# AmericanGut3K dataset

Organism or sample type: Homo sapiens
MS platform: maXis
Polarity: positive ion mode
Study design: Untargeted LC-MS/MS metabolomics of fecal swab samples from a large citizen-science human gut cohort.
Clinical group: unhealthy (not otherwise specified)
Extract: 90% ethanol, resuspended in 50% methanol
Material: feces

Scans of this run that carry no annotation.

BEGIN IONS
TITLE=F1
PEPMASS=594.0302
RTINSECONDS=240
89.058 100
124.080 23
133.084 99
146.092 16
155.097 26
168.106 31
177.112 61
178.114 17
199.125 28
221.136 28
END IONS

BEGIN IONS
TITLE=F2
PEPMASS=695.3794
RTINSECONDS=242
171.118 12
177.110 14
178.078 11
215.130 13
276.153 11
293.222 10
399.215 10
510.838 10
581.310 9
695.386 100
END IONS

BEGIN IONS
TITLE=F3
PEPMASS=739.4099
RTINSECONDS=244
89.058 14
248.047 8
295.689 9
298.166 9
302.221 8
393.263 8
513.136 9
683.403 9
736.483 14
739.414 100
END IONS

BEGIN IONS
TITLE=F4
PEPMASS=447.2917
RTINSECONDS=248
128.070 4
145.098 2
156.100 3
161.134 2
271.206 3
410.307 2
428.315 37
429.320 20
430.324 2
447.293 100
END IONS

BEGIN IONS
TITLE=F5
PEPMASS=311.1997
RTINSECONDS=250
121.064 37
135.079 19
135.115 13
137.095 14
147.079 29
159.082 12
173.098 11
177.126 16
293.188 32
311.200 100
END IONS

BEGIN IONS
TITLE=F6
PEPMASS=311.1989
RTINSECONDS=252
121.062 42
135.078 21
137.095 16
147.079 39
161.093 18
171.081 16
203.141 17
267.175 12
293.188 32
311.200 100
END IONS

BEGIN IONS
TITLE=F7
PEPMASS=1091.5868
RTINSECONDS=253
357.208 12
379.187 100
380.188 23
557.284 6
735.387 22
736.393 11
737.394 4
END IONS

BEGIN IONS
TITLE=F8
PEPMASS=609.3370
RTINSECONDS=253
87.045 10
89.057 10
133.084 39
146.094 10
253.141 100
254.142 21
273.157 9
301.154 8
465.227 11
605.899 8
END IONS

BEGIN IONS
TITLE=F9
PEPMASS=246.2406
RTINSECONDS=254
121.059 10
124.084 22
187.104 6
198.078 5
202.210 6
207.091 9
216.089 14
229.156 7
231.146 6
246.244 100
END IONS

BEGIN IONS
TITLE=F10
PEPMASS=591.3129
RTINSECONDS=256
133.085 14
299.136 45
300.138 19
343.166 14
464.215 23
465.228 15
466.233 74
467.239 49
589.301 31
591.319 100
END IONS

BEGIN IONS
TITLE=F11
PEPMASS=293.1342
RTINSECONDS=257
81.068 11
147.084 13
183.116 8
207.135 8
221.091 8
233.115 25
234.115 18
278.139 8
291.276 10
293.136 100
END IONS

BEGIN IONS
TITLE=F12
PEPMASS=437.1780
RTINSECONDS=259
142.075 13
186.141 10
235.125 17
236.136 10
292.169 10
359.170 11
377.160 43
399.290 12
433.198 22
437.179 100
END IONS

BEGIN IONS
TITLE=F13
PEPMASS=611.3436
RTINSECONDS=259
89.060 20
133.083 23
150.089 47
151.093 27
168.100 100
275.174 37
293.186 87
294.187 20
608.338 16
611.347 88
END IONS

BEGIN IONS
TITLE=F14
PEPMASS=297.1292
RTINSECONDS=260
105.037 14
143.031 8
202.119 11
206.167 9
237.110 14
237.143 9
253.200 9
279.180 11
279.792 9
297.131 100
END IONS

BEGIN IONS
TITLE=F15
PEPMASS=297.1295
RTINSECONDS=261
79.052 5
95.080 12
113.089 5
134.964 6
145.103 7
155.107 9
215.125 7
237.109 19
295.223 9
297.132 100
END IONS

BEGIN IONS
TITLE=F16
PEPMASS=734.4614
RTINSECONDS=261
89.059 10
313.216 23
314.218 5
341.211 26
342.212 7
359.220 100
360.227 23
361.222 4
381.203 22
END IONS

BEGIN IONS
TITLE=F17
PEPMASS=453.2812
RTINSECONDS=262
131.085 10
133.085 10
135.116 7
164.115 9
216.044 8
303.148 7
313.240 7
438.210 7
451.226 13
453.283 100
END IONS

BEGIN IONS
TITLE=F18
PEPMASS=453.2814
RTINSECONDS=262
177.166 7
215.106 7
275.121 7
335.137 8
371.205 6
393.256 6
408.290 6
433.210 8
435.316 9
453.282 100
END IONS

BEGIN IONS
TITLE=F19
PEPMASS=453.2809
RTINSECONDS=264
99.081 8
151.150 9
155.098 10
195.077 10
215.155 9
254.055 10
375.249 9
451.201 11
451.234 10
453.279 100
END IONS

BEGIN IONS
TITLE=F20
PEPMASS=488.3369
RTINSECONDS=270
133.082 8
161.130 13
271.203 24
381.279 20
382.284 10
410.304 20
428.315 79
429.317 21
486.320 16
488.336 100
END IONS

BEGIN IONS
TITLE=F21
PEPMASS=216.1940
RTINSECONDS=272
83.052 6
87.046 5
113.961 6
156.177 13
157.174 5
166.942 4
174.184 100
175.189 15
199.078 7
216.196 77
END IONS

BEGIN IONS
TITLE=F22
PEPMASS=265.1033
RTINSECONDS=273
81.068 9
139.036 5
151.111 7
152.010 5
197.031 8
215.061 7
237.095 10
249.123 7
249.231 6
265.103 100
END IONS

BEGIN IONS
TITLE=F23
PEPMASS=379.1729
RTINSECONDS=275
93.068 5
95.083 6
135.113 5
145.100 4
147.070 5
177.123 5
241.180 5
319.153 7
377.226 5
379.173 100
END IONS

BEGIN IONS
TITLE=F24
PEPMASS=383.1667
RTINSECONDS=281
121.101 15
173.095 11
225.124 9
321.221 14
323.149 16
349.214 12
365.213 7
367.226 35
381.186 65
383.167 100
END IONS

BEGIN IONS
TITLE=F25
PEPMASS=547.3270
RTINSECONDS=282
89.053 15
212.130 18
239.159 16
255.145 57
283.140 17
422.205 34
422.242 91
423.249 21
545.299 18
547.328 100
END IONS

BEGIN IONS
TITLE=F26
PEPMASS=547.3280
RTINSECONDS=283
124.082 11
161.130 13
240.126 12
243.150 14
255.146 48
256.150 20
422.245 100
423.246 36
544.347 13
547.333 73
END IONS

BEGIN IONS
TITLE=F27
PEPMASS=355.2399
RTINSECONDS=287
83.084 64
95.085 100
133.097 66
167.085 75
230.118 80
264.161 59
278.133 77
332.303 66
353.186 68
353.246 75
END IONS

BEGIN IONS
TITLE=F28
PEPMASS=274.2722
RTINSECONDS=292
145.129 7
173.130 9
192.087 6
193.965 8
194.051 7
230.246 12
239.198 6
259.189 6
269.109 6
274.275 100
END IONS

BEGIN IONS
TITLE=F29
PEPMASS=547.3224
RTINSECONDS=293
225.113 11
255.149 62
257.158 9
349.207 10
362.212 9
373.959 8
422.241 100
423.247 17
545.344 16
547.330 71
END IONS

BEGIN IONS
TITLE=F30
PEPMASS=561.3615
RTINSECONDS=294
80.054 14
177.113 10
218.030 9
348.203 15
381.977 10
420.223 11
486.822 11
499.307 10
545.303 14
561.363 100
END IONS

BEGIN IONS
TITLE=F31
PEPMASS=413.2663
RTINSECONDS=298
192.044 6
271.221 12
272.227 7
351.345 6
394.242 11
394.301 8
411.205 24
411.282 9
411.371 7
413.266 100
END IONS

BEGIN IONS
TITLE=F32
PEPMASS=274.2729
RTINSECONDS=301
88.077 7
106.084 11
111.078 8
169.123 6
200.097 7
250.118 7
255.250 6
256.262 9
269.189 9
274.276 100
END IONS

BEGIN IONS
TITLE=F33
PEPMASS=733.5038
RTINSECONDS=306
121.065 22
201.130 12
269.186 29
297.219 19
325.213 42
343.128 21
343.226 100
344.226 28
715.961 15
731.458 10
END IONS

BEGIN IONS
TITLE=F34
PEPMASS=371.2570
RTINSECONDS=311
145.099 29
147.115 48
197.133 15
199.146 14
213.163 17
307.241 15
325.251 100
326.257 26
353.246 37
371.258 82
END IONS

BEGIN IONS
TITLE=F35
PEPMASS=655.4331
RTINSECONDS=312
98.982 28
147.114 16
325.252 62
353.247 12
357.144 14
371.255 100
372.259 15
389.268 33
390.274 16
655.425 13
END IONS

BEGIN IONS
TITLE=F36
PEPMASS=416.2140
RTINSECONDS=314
119.084 100
120.088 14
129.055 4
135.077 18
END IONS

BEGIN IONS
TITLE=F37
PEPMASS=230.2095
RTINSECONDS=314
83.087 9
97.055 6
111.079 7
202.215 92
203.224 18
212.202 28
212.236 12
213.955 9
215.080 6
230.211 100
END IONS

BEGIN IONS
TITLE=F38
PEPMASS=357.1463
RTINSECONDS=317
109.101 11
123.076 8
133.101 8
137.095 8
256.149 9
309.205 8
313.181 8
332.191 18
333.214 13
357.149 100
END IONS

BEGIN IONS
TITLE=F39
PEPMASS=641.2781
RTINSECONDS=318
259.168 13
313.270 22
401.191 9
461.216 9
519.259 9
521.257 9
579.274 25
581.263 14
639.299 24
641.284 100
END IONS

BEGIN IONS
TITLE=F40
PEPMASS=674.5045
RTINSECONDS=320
117.089 38
131.067 14
175.130 14
329.247 26
359.150 25
515.328 16
657.464 20
659.336 17
671.309 20
674.508 100
END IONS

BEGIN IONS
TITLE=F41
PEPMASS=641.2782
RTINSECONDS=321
143.081 13
199.148 36
461.217 12
521.237 22
522.232 11
579.279 27
581.256 24
582.266 14
639.298 78
641.279 100
END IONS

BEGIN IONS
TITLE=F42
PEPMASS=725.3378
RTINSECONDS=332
134.104 15
169.097 17
177.110 15
185.129 15
225.161 16
243.172 16
665.305 34
667.297 34
721.735 14
725.338 100
END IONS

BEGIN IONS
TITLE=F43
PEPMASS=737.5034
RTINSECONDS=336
401.166 2
407.442 2
408.201 2
516.627 2
561.312 2
657.297 2
679.293 2
714.894 2
735.312 2
737.502 100
END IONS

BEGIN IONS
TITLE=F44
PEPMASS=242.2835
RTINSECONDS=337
85.100 78
109.102 58
121.098 100
123.114 44
179.179 61
201.198 58
END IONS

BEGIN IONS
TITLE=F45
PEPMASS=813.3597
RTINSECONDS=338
155.081 10
251.178 11
344.237 9
633.285 17
691.323 10
751.360 11
753.357 15
811.370 62
811.494 9
813.362 100
END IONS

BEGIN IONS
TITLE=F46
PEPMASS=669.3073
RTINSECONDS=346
121.101 5
227.179 13
345.211 8
489.243 9
549.263 12
607.299 5
609.289 28
610.297 11
667.326 24
669.312 100
END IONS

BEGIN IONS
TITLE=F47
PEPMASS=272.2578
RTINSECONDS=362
90.086 9
151.108 9
212.244 7
213.242 8
225.137 8
230.203 6
230.250 100
231.251 21
254.249 35
272.259 94
END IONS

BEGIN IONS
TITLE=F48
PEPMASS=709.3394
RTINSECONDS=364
89.060 20
173.133 10
177.112 9
409.238 9
469.253 10
529.281 29
589.302 14
649.313 13
706.436 17
709.345 100
END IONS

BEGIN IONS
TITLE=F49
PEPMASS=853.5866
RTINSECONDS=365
185.117 3
385.177 5
621.860 3
733.365 5
793.366 5
794.368 5
850.481 6
850.630 4
851.006 5
853.587 100
END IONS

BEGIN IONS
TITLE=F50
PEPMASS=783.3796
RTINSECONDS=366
89.058 21
133.085 20
483.280 16
663.330 16
721.385 13
723.367 22
779.379 17
780.386 22
781.401 100
783.377 77
END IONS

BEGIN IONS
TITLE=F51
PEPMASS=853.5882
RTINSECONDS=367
133.087 4
613.306 3
794.397 3
795.422 4
849.643 3
850.477 2
850.519 2
850.627 3
851.461 2
853.587 100
END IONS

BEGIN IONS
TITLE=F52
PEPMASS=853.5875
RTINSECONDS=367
81.070 2
117.076 2
247.203 2
613.337 2
614.299 2
849.632 4
850.648 2
851.423 4
851.520 3
853.588 100
END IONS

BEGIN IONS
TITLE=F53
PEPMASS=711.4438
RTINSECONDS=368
89.058 51
121.062 22
133.085 54
177.109 46
247.206 22
291.231 23
529.278 22
704.110 26
709.341 100
709.447 67
END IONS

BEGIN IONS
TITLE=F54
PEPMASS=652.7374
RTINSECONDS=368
85.099 32
89.058 100
133.084 80
177.110 44
247.202 35
291.227 42
645.072 36
650.740 32
651.078 33
652.734 76
END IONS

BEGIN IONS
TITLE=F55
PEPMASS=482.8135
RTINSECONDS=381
85.101 54
89.057 54
121.064 60
127.145 49
133.085 100
155.098 47
166.090 42
177.113 61
411.224 46
482.812 44
END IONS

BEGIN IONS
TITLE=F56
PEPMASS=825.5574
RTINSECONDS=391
89.059 3
177.110 2
523.306 2
763.385 2
764.394 2
821.602 4
822.614 2
823.329 2
823.412 18
825.556 100
END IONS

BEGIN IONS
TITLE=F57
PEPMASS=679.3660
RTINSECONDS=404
118.078 13
133.085 15
439.277 24
499.309 13
619.343 24
676.075 21
676.482 15
677.410 20
677.468 22
679.374 100
END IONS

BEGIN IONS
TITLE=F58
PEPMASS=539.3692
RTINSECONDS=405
89.057 58
117.089 33
124.080 28
133.086 45
177.111 53
178.112 28
210.114 39
530.360 100
536.313 28
539.367 59
END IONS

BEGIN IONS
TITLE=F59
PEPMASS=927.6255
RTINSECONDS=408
89.058 6
745.411 5
805.437 4
865.445 5
923.498 7
923.674 9
924.499 7
924.666 5
925.480 38
927.627 100
END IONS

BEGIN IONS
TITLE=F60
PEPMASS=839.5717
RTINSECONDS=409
133.086 2
177.110 2
599.355 2
779.423 3
780.428 3
835.621 7
836.558 2
836.621 3
837.459 8
839.572 100
END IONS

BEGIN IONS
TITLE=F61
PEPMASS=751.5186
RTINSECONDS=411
453.295 1
513.313 1
633.359 2
693.383 4
694.389 2
747.566 3
748.572 2
749.439 1
749.564 1
751.520 100
END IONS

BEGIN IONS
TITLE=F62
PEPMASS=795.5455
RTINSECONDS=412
89.058 1
131.068 1
133.085 2
134.086 1
247.202 1
791.589 5
792.549 1
792.599 2
793.480 2
795.545 100
END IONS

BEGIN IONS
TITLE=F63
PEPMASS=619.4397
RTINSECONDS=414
245.937 5
247.930 4
289.942 4
393.970 6
413.977 4
475.993 5
477.988 6
540.004 12
558.018 4
619.440 100
END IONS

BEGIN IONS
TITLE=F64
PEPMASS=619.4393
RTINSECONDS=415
245.935 5
246.919 3
331.952 3
393.969 4
455.985 3
475.995 3
477.986 4
540.006 9
558.016 4
619.440 100
END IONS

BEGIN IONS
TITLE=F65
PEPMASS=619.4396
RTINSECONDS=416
245.935 5
289.942 4
331.952 4
393.970 6
455.988 4
475.994 5
477.987 5
540.006 15
558.015 6
619.440 100
END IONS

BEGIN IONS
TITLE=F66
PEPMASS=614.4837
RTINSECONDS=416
85.099 3
89.058 18
117.091 2
133.085 26
177.110 9
221.138 2
271.264 3
597.456 34
598.460 10
614.484 100
END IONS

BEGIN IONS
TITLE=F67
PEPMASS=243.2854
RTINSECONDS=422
83.087 5
85.101 13
215.083 4
235.077 7
243.289 100
END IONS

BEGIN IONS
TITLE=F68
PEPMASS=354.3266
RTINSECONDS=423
75.023 39
77.003 42
98.104 34
113.074 33
132.097 39
139.072 41
275.240 72
331.303 100
332.306 49
336.295 58
END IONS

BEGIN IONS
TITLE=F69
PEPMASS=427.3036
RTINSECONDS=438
79.055 3
83.082 3
119.083 3
120.083 7
128.111 3
166.084 20
174.108 6
175.149 3
409.308 3
427.302 100
END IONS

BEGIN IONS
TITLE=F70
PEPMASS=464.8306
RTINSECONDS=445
89.062 94
133.083 100
144.076 51
166.089 35
177.111 82
221.137 51
343.316 44
351.200 77
456.321 78
464.828 36
END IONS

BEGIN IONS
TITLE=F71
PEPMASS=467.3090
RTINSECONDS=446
89.058 17
133.083 27
155.099 11
159.089 7
177.111 12
188.102 11
351.203 11
456.817 9
465.326 7
467.309 100
END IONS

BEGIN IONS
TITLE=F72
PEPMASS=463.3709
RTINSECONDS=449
89.058 10
135.114 11
149.042 7
165.088 20
187.149 15
205.122 8
205.152 7
283.261 17
427.358 100
428.359 22
END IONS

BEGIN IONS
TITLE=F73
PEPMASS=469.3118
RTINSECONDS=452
133.080 2
188.072 2
223.013 2
283.267 2
421.351 3
438.261 3
466.373 4
467.307 3
467.436 3
469.313 100
END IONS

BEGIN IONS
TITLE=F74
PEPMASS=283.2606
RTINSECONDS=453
93.068 8
115.074 8
135.112 6
145.101 6
242.288 8
265.247 8
276.746 8
279.734 4
281.290 6
283.262 100
END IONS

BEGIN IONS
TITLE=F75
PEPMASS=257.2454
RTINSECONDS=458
83.086 6
87.043 6
87.082 10
95.084 6
99.077 6
99.116 8
117.090 7
215.193 8
219.215 9
257.246 100
END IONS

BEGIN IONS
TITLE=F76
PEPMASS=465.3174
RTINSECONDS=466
85.101 20
166.088 10
187.146 10
193.197 11
197.059 10
217.941 14
278.810 10
291.900 10
315.286 16
465.320 100
END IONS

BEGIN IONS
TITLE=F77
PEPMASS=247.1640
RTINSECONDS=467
124.085 100
125.085 8
148.087 13
149.089 5
189.111 8
206.141 8
247.168 18
END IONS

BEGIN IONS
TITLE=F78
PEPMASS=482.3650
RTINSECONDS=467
87.039 31
117.051 21
155.008 18
157.058 30
322.005 18
333.199 18
460.466 19
476.544 21
480.560 18
482.360 100
END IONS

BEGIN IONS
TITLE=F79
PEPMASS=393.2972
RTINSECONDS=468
135.116 14
170.053 7
199.177 11
217.120 9
260.128 6
307.251 9
352.965 10
354.310 7
391.301 12
393.299 100
END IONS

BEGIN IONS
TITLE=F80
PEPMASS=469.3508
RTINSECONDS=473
134.090 6
188.064 6
215.010 7
268.160 6
439.356 5
466.331 17
467.244 6
467.298 8
467.336 9
469.352 100
END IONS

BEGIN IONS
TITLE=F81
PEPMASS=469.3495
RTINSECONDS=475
81.069 4
141.127 4
289.292 4
347.338 4
466.326 4
466.367 6
467.276 4
467.328 7
467.351 6
469.349 100
END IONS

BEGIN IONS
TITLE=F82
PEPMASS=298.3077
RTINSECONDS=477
80.054 6
84.081 12
126.099 5
128.072 6
219.746 5
233.228 6
256.262 100
257.270 7
258.269 5
298.310 98
END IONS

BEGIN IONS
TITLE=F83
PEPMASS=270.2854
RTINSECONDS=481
197.045 88
252.070 100
256.176 72
END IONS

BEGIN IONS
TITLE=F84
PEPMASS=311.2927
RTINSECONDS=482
157.103 6
230.166 8
270.274 17
272.848 5
275.092 9
309.333 5
311.297 100
END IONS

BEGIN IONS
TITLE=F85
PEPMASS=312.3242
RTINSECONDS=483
85.066 2
88.075 7
90.093 2
142.121 3
152.983 3
179.027 4
182.067 3
242.281 2
310.298 3
312.326 100
END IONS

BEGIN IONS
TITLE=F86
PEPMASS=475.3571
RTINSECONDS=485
177.122 12
215.154 7
239.114 7
264.180 8
283.261 6
284.249 6
311.295 100
312.250 7
312.294 19
455.334 11
END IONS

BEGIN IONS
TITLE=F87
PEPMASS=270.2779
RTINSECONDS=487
88.109 4
143.034 4
155.090 5
167.174 3
254.247 4
270.280 100
END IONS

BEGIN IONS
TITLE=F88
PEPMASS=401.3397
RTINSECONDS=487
135.114 14
149.095 8
149.135 12
175.110 19
211.146 11
213.161 11
243.169 9
303.266 12
383.332 12
401.339 100
END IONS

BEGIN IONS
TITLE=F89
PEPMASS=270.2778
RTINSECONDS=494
83.084 10
98.103 5
111.114 4
167.134 4
251.194 5
270.280 100
END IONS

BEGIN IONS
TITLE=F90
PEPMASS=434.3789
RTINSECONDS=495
98.983 54
116.992 12
194.995 5
197.226 6
230.979 6
263.233 6
267.060 5
311.294 100
312.295 13
351.192 5
END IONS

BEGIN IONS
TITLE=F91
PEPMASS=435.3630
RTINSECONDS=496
98.984 100
145.100 5
199.003 6
213.008 6
229.003 9
263.094 5
311.290 50
312.298 15
417.350 6
421.358 5
END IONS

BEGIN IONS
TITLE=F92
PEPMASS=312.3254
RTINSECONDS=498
85.100 9
117.075 6
123.111 9
224.198 6
252.236 7
270.276 8
275.262 6
293.209 7
310.306 8
312.327 100
END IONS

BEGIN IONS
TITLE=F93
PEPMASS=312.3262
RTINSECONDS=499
85.025 3
108.086 4
137.059 4
167.143 4
212.093 3
220.210 3
269.297 2
270.283 7
279.223 5
312.326 100
END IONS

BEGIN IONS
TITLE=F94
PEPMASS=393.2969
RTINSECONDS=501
135.114 13
149.029 6
157.107 9
182.816 10
213.129 6
255.229 6
351.196 9
373.297 11
391.310 21
393.302 100
END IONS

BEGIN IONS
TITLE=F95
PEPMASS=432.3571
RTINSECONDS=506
98.983 83
109.098 27
116.994 18
135.078 13
164.081 23
165.086 12
191.104 100
192.116 19
213.007 15
432.360 75
END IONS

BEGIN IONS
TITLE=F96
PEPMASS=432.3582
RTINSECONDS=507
98.982 100
109.098 13
152.081 10
164.081 32
180.977 13
191.105 63
192.107 11
325.314 21
430.380 12
432.358 65
END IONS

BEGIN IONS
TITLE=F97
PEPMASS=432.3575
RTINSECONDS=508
98.981 100
135.077 14
152.081 14
162.972 11
164.080 31
165.085 19
191.103 64
248.988 12
430.375 15
432.357 39
END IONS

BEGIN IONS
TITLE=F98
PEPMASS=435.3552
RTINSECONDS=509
98.983 100
116.994 12
177.091 5
191.108 11
197.012 4
229.000 5
267.175 6
351.192 5
433.305 9
END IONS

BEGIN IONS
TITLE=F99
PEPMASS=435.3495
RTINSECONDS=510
98.983 100
116.992 15
191.104 9
192.112 9
196.971 8
214.983 8
267.074 8
267.176 11
325.315 6
433.296 21
END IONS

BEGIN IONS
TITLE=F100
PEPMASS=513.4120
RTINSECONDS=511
511.289 4
511.360 66
513.413 100
END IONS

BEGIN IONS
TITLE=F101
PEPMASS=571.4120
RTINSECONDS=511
81.030 9
115.109 19
116.114 8
117.089 9
173.151 27
185.134 10
233.175 9
429.292 8
569.401 100
571.414 10
END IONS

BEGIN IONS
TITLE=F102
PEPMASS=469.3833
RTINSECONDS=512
81.067 2
208.063 3
217.142 3
351.259 2
396.420 2
431.262 2
431.310 2
464.714 2
467.328 12
469.383 100
END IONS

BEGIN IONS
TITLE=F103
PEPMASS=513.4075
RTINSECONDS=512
117.090 4
511.361 65
513.413 100
END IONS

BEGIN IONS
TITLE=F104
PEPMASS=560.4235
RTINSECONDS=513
86.058 15
101.094 7
115.112 28
117.090 40
173.153 17
175.131 34
233.176 18
557.369 8
557.438 100
558.442 46
END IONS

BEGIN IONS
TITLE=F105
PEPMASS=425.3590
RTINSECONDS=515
145.084 4
199.112 4
221.228 5
231.211 4
422.344 5
423.205 4
423.274 4
423.307 22
423.472 5
425.360 100
END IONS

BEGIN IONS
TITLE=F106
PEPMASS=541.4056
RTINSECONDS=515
131.088 9
137.092 11
223.140 7
282.279 10
283.265 18
299.301 10
300.311 11
375.227 8
538.374 8
541.408 100
END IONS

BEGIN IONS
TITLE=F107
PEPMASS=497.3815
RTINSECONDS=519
97.098 18
98.985 19
136.101 10
153.105 18
436.213 14
443.762 11
456.937 11
477.375 19
494.570 15
497.380 100
END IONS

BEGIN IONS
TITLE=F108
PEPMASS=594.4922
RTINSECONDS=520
101.094 10
173.152 5
310.307 26
339.325 100
340.335 24
341.333 7
577.468 27
591.418 11
592.411 6
594.495 14
END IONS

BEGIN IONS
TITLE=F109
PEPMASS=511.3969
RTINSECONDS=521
130.117 2
133.102 2
142.027 3
142.890 2
165.109 2
165.995 2
507.495 3
508.547 30
509.539 8
511.397 100
END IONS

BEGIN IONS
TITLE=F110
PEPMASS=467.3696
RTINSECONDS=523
88.080 5
89.059 6
119.960 8
133.086 9
151.109 5
160.076 8
202.175 8
215.180 6
227.159 7
467.370 100
END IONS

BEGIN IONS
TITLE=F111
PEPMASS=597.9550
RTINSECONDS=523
87.042 35
115.111 100
117.091 49
173.155 79
175.132 30
185.134 32
214.156 47
233.175 50
339.326 81
340.329 35
END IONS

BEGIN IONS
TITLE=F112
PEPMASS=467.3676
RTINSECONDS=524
98.987 8
109.099 7
124.090 10
132.072 8
163.145 8
200.119 9
246.151 7
248.089 8
302.152 9
467.369 100
END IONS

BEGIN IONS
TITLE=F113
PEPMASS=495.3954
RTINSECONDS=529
87.045 4
98.983 100
116.992 4
267.171 13
435.371 11
436.361 8
END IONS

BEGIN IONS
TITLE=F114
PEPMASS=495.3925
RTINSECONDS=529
98.983 100
116.990 9
267.173 19
435.360 26
457.335 12
END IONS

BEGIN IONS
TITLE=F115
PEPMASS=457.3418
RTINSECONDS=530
75.043 4
81.068 10
109.109 5
166.099 5
255.209 7
295.245 6
341.089 5
411.261 8
455.333 7
457.343 100
END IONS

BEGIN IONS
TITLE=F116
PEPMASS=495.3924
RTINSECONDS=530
98.983 100
116.993 13
267.168 10
435.355 24
436.362 5
457.331 6
END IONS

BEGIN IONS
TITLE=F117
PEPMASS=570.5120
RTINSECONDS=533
105.047 7
175.134 13
262.248 8
280.262 19
298.281 12
527.350 7
552.500 43
553.502 19
567.461 9
570.512 100
END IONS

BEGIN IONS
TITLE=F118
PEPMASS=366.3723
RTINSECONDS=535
83.082 6
111.112 7
149.133 7
153.129 8
153.166 9
253.229 8
268.271 8
292.215 7
349.356 13
366.374 100
END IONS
